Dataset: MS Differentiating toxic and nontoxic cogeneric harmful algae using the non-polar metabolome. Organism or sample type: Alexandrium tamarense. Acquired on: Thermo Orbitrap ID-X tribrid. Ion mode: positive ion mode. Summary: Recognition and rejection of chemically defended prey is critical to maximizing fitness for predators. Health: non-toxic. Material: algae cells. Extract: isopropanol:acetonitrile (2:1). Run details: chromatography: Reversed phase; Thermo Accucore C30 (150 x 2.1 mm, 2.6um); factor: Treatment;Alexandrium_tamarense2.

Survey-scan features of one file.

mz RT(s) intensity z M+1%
447.429 241 1.5e6 - -
882.615 241 1.1e6 1 63
1061.922 241 1.1e6 1 82
936.991 241 1.1e6 1 73
690.531 241 9.1e5 1 48
650.514 241 8.4e5 1 49
448.432 241 7.9e5 - -
659.465 241 3.6e6 1 39
682.541 241 2.5e6 1 47
860.588 241 1.6e6 1 70
1007.873 241 1.4e6 1 72
985.891 241 1.3e6 1 69
632.492 241 1.1e6 1 27
637.483 241 7.3e5 1 56
941.528 241 7.0e5 1 73
1219.909 241 6.3e5 1 62
649.519 241 6.3e5 1 45
1193.893 241 5.8e5 1 71
822.586 242 1.6e6 1 51
583.433 242 5.2e6 1 40
633.449 242 2.0e6 1 53
815.724 242 1.2e6 1 61
656.525 242 1.2e6 1 46
606.509 242 1.0e6 1 52
633.507 242 1.0e6 1 33
1143.878 242 1.0e6 1 82
660.520 242 6.5e5 1 38
744.562 243 2.8e6 1 46
561.451 243 1.8e6 1 29
675.534 243 1.7e6 1 43
808.651 243 1.5e6 1 51
656.583 243 1.1e6 1 41
650.514 243 9.7e5 - -
913.586 243 9.4e5 1 53
842.650 243 8.2e5 1 55
1035.907 243 5.8e5 - -
852.635 243 1.5e6 1 52
658.508 243 1.4e6 1 42
575.504 243 8.1e5 - -
716.546 244 7.0e5 1 42
654.567 244 2.5e6 1 48
1194.818 244 1.2e6 1 84
840.586 244 9.3e5 - -
640.494 244 6.5e5 1 35
591.498 244 5.8e5 - -
752.604 246 2.1e6 1 38
604.494 246 2.1e6 1 39
1641.130 246 1.6e6 1 113
1607.077 246 1.0e6 1 100
1641.631 246 6.2e5 2 287
817.510 246 2.5e6 1 46
924.692 246 1.3e6 1 59
907.522 246 9.0e5 1 52
648.520 246 6.3e5 1 51
1624.103 246 6.0e5 1 126
841.589 246 5.9e5 1 65
944.661 246 5.8e5 1 62
687.499 247 3.0e6 1 44
674.536 247 2.8e6 1 34
609.509 247 1.7e6 1 54
804.616 247 9.5e5 - -
696.614 247 7.1e5 1 52
732.540 247 6.8e5 - -
834.666 247 6.1e5 1 72
626.536 247 3.3e6 1 38
1499.046 247 1.7e6 1 91
451.462 248 1.2e6 1 33
669.488 248 1.0e6 1 56
359.258 248 9.2e5 1 32
1395.971 248 7.6e5 1 104
385.274 248 7.3e5 1 37
794.578 248 3.6e6 - -
588.499 248 1.7e6 1 46
731.536 248 1.6e6 - -
708.556 248 1.3e6 1 54
725.454 248 6.3e5 1 69
780.562 249 1.9e6 1 54
752.544 249 1.3e6 1 48
949.569 249 8.8e5 1 74
631.491 249 8.0e5 - -
570.488 249 6.0e5 1 38
1321.955 249 5.8e5 1 97
632.516 250 2.3e6 - -
652.551 250 6.7e5 1 36
692.525 250 6.7e5 1 52
680.582 250 6.3e5 1 32
778.547 250 1.2e6 1 44
800.529 250 1.1e6 1 56
700.551 251 9.5e5 1 50
672.520 251 7.3e5 1 52
930.645 252 3.3e6 1 54
1000.724 252 2.5e6 1 70
1014.739 252 1.5e6 1 78
764.625 252 1.1e6 1 47
826.619 252 6.6e5 1 71
425.447 252 3.4e6 - -
628.494 252 2.3e6 1 37
958.677 252 2.2e6 1 65
935.601 252 6.1e5 1 61
512.551 253 1.3e6 1 45
602.478 253 1.2e6 1 39
780.596 253 1.0e6 1 48
526.567 253 7.8e5 1 41
766.583 253 1.2e6 1 58
635.465 254 3.3e6 1 42
658.541 254 2.0e6 1 44
764.544 254 1.7e6 1 44
576.499 254 1.8e6 1 38
558.488 254 6.8e5 - -
613.483 255 1.1e6 - -
1297.955 255 9.7e5 1 78
636.520 255 7.2e5 1 40
790.640 255 6.6e5 1 46
609.449 255 3.5e6 1 34
714.588 255 2.3e6 1 44
753.468 255 6.7e5 - -
802.619 256 2.4e6 1 50
775.533 257 5.3e6 1 46
1347.971 257 3.8e6 1 100
335.258 257 3.5e6 1 19
645.488 257 2.2e6 1 45
632.525 257 1.5e6 1 28
587.467 257 1.3e6 - -
1271.940 257 1.2e6 1 100
798.609 257 1.2e6 1 45
285.242 257 6.3e5 1 25
1343.016 257 6.0e5 1 124
707.536 257 2.4e6 1 49
784.630 257 1.9e6 1 43
750.603 257 7.8e5 1 33
638.608 257 6.3e5 1 48
591.498 257 5.9e5 1 31
690.507 258 1.5e6 - -
701.454 258 1.4e6 1 38
924.693 258 1.0e6 1 81
827.599 258 8.0e5 1 47
651.567 258 7.9e5 1 41
778.560 258 6.5e5 1 52
970.683 258 5.4e6 1 59
810.573 258 1.6e6 1 51
975.638 258 1.2e6 1 40
1352.041 258 7.1e5 1 82
578.514 258 6.7e5 - -
768.635 259 2.1e6 1 58
694.505 260 1.1e6 - -
602.514 260 7.4e5 1 63
436.342 260 1.0e6 - -
478.389 261 1.2e6 - -
633.524 261 8.4e5 1 42
720.599 261 7.1e5 1 31
828.635 262 2.2e6 1 55
588.466 262 2.0e6 1 30
675.571 262 1.1e6 1 38
718.541 262 9.4e5 1 51
1402.056 262 6.2e5 1 110
803.484 263 6.5e5 1 44
773.591 263 6.5e5 - -
757.552 263 4.4e6 1 43
706.541 263 2.8e6 1 39
1448.003 263 2.7e6 1 101
695.504 263 1.7e6 1 53
751.470 263 1.5e6 1 58
814.635 263 1.2e6 1 46
800.619 263 1.2e6 1 67
1443.048 263 1.1e6 1 124
534.452 263 6.6e5 1 36
677.583 263 6.5e5 1 36
713.514 264 4.9e6 1 52
385.274 264 4.4e6 1 23
894.682 264 3.8e6 1 67
715.566 264 1.5e6 1 35
762.573 264 1.1e6 1 50
935.553 264 6.8e5 1 74
579.510 264 6.2e5 - -
1297.956 265 2.2e6 1 72
614.481 265 2.0e6 1 42
1325.003 265 1.6e6 1 79
592.650 265 1.6e6 1 47
1303.021 265 1.2e6 1 88
563.467 266 3.5e6 1 38
1002.739 266 3.0e6 1 77
545.457 266 2.7e6 1 35
1016.755 266 2.1e6 1 66
677.619 266 1.3e6 1 39
635.572 266 1.3e6 1 35
594.509 266 9.2e5 1 35
608.525 266 2.2e6 1 34
761.677 266 2.1e6 1 53
960.692 266 2.0e6 1 68
605.525 266 1.6e6 1 43
912.635 266 1.3e6 - -
392.288 266 9.1e5 - -
335.258 266 8.3e5 - -
701.586 266 7.2e5 - -
664.588 266 6.1e5 1 35
569.436 266 6.0e5 - -
540.535 266 5.9e5 - -
1072.699 267 8.7e5 1 93
766.559 268 4.1e6 1 48
1147.909 268 3.9e6 1 76
1180.021 268 1.3e6 1 83
577.519 268 7.2e5 - -
749.533 268 6.7e5 1 46
1174.956 268 2.2e6 1 69
771.573 268 1.6e6 1 36
733.645 268 1.4e6 1 54
775.549 268 1.1e6 1 40
1098.714 268 1.0e6 1 84
626.536 268 9.4e5 1 38
603.535 268 8.8e5 1 56
1202.003 268 8.8e5 1 73
601.423 268 7.0e5 - -
691.562 268 6.7e5 1 23
1171.909 268 6.1e5 1 62
825.549 269 4.0e6 1 52
913.638 269 1.0e6 1 34
289.216 269 7.3e5 1 33
574.511 269 1.4e6 - -
851.564 269 1.2e6 1 50
797.531 269 1.1e6 1 50
684.556 269 8.4e5 - -
639.498 269 6.0e5 - -
338.342 269 6.0e5 - -
661.480 270 4.9e6 1 44
606.509 270 2.7e6 1 39
846.609 270 2.0e6 1 54
611.465 270 1.2e6 - -
896.640 270 1.1e6 1 59
1198.928 270 1.1e6 1 21
922.677 270 1.1e6 1 61
1197.924 270 9.0e5 - -
597.449 270 8.3e5 - -
668.525 270 1.9e6 1 44
592.494 270 1.4e6 1 40
1224.971 270 1.3e6 1 62
694.541 270 8.5e5 1 42
1273.955 270 7.1e5 1 58
1221.924 271 3.1e6 1 75
651.439 271 2.2e6 1 56
569.456 271 1.2e6 1 38
369.352 271 1.1e6 - -
725.518 271 9.5e5 1 45
640.530 271 8.0e5 1 44
850.617 272 3.4e6 1 47
750.586 272 2.8e6 1 43
631.540 272 1.7e6 1 42
173.448 272 1.2e6 - -
687.496 272 8.2e5 1 42
732.616 272 6.2e5 - -
587.467 273 1.0e6 1 45
311.237 273 9.4e5 - -
1464.096 273 7.6e5 - -
313.274 273 7.3e5 - -
595.472 273 4.6e6 1 43
720.562 273 4.3e6 1 46
385.274 273 1.2e6 - -
173.448 273 9.0e5 - -
1242.984 273 9.0e5 1 110
1072.307 273 6.3e5 1 83
848.588 273 6.1e5 - -
1363.060 274 1.2e6 1 62
972.692 274 1.1e6 1 74
921.574 274 9.7e5 1 48
703.452 275 6.1e5 - -
756.598 275 1.0e6 1 49
424.451 275 9.3e5 - -
339.289 275 7.4e5 - -
776.583 275 6.0e5 - -
610.184 276 1.9e6 1 31
774.609 276 1.1e6 1 48
758.591 277 1.2e6 1 53
780.635 277 8.5e5 1 42
717.651 277 7.7e5 1 55
754.619 278 4.7e6 1 46
1129.685 278 3.2e6 1 80
661.480 278 1.8e6 1 48
914.651 278 1.4e6 - -
684.556 278 1.4e6 1 45
830.593 278 5.9e5 1 62
756.556 279 2.9e6 1 55
762.624 279 1.1e6 1 56
660.556 279 8.3e5 1 45
784.588 279 7.6e5 1 42
797.589 279 7.0e5 1 39
806.614 280 1.9e6 1 49
915.654 280 1.1e6 1 27
942.682 280 1.1e6 1 62
919.606 280 6.4e5 1 54
760.588 280 5.3e6 1 53
737.512 281 5.2e6 1 51
637.480 281 1.7e6 1 38
934.677 281 1.6e6 1 70
1004.755 281 1.5e6 1 74
1042.771 281 1.2e6 1 73
1018.771 281 1.1e6 1 47
962.708 281 1.0e6 1 72
958.677 281 2.1e6 1 73
1028.755 281 2.0e6 1 64
986.708 281 1.3e6 1 66
958.734 281 1.0e6 1 64
691.635 281 6.0e5 1 39
550.629 282 2.1e6 1 45
707.703 282 9.5e5 1 54
413.266 282 7.1e5 1 26
649.588 282 5.9e5 1 40
1054.653 282 4.7e6 1 67
586.519 282 4.2e6 1 40
626.512 282 2.4e6 1 38
495.441 283 8.0e5 1 35
949.605 283 7.8e5 1 63
1047.877 284 4.7e6 1 69
749.677 284 1.7e6 1 49
530.478 284 1.6e6 1 28
602.481 285 1.0e6 1 38
987.904 285 8.6e5 1 62
780.575 285 2.4e6 1 49
775.693 285 2.2e6 1 50
475.460 286 1.2e6 1 46
1123.909 286 1.1e6 1 71
498.536 286 3.5e6 1 37
497.515 286 1.2e6 1 33
993.053 286 9.6e5 1 56
716.583 286 6.1e5 1 39
1117.985 287 3.2e6 1 78
1041.953 287 2.7e6 1 72
526.567 287 1.5e6 1 32
571.472 287 1.5e6 1 36
337.274 287 9.8e5 - -
830.651 287 6.3e5 1 67
806.591 287 5.2e6 1 43
772.594 287 2.8e6 1 43
843.755 287 2.2e6 1 52
1199.940 287 2.0e6 1 88
665.514 287 1.9e6 1 48
688.551 287 1.9e6 1 53
1275.972 287 1.8e6 1 94
898.656 287 9.9e5 1 68
709.552 287 8.3e5 1 38
703.470 287 8.3e5 1 52
777.549 287 8.2e5 1 38
1353.006 287 7.9e5 1 43
1063.936 287 7.8e5 1 89
1139.967 287 7.6e5 1 60
647.504 287 7.5e5 1 57
693.506 287 6.5e5 1 35
589.483 288 2.6e6 1 39
634.541 288 2.2e6 1 45
313.274 288 7.5e5 1 23
627.439 288 6.1e5 1 38
931.964 289 7.2e5 1 63
1115.924 289 5.3e6 1 79
1268.956 289 1.5e6 1 69
618.509 289 9.6e5 1 52
1301.987 290 5.8e5 1 117
566.598 290 2.6e6 1 41
580.614 290 1.9e6 1 35
1344.987 290 1.1e6 1 95
840.587 290 8.6e5 1 50
778.590 291 4.6e6 1 50
747.662 291 3.2e6 1 52
1225.956 291 1.5e6 1 101
1141.940 291 1.4e6 1 78
707.491 291 1.0e6 - -
1102.849 291 7.3e5 1 81
1427.021 291 4.9e6 1 91
660.556 291 3.5e6 1 33
736.543 291 3.4e6 1 50
1294.971 291 2.5e6 1 81
1370.958 291 2.4e6 1 93
615.498 291 2.0e6 1 44
914.651 291 1.1e6 - -
597.488 291 9.7e5 - -
1299.927 291 7.9e5 1 100
722.527 291 6.9e5 1 41
1251.972 292 1.9e6 1 90
940.666 292 7.4e5 1 57
685.436 292 1.6e6 1 45
965.670 292 1.2e6 1 33
1004.755 292 8.0e5 1 73
1018.771 292 6.1e5 1 66
808.630 293 5.4e6 1 59
934.677 293 1.1e6 1 55
702.567 293 6.6e5 1 47
962.708 293 6.3e5 1 78
813.585 294 1.2e6 1 55
993.701 294 6.6e5 - -
763.527 294 1.2e6 1 50
786.603 294 1.0e6 1 67
921.622 295 6.3e5 1 58
732.556 295 1.7e6 1 49
705.651 295 6.2e5 1 46
1030.771 296 1.7e6 1 71
1044.786 296 1.2e6 1 76
560.467 296 1.0e6 1 42
988.724 296 1.0e6 1 74
478.389 296 1.4e6 - -
731.666 296 6.9e5 1 50
960.692 297 1.8e6 1 56
436.342 297 1.5e6 - -
778.560 297 7.5e5 1 49
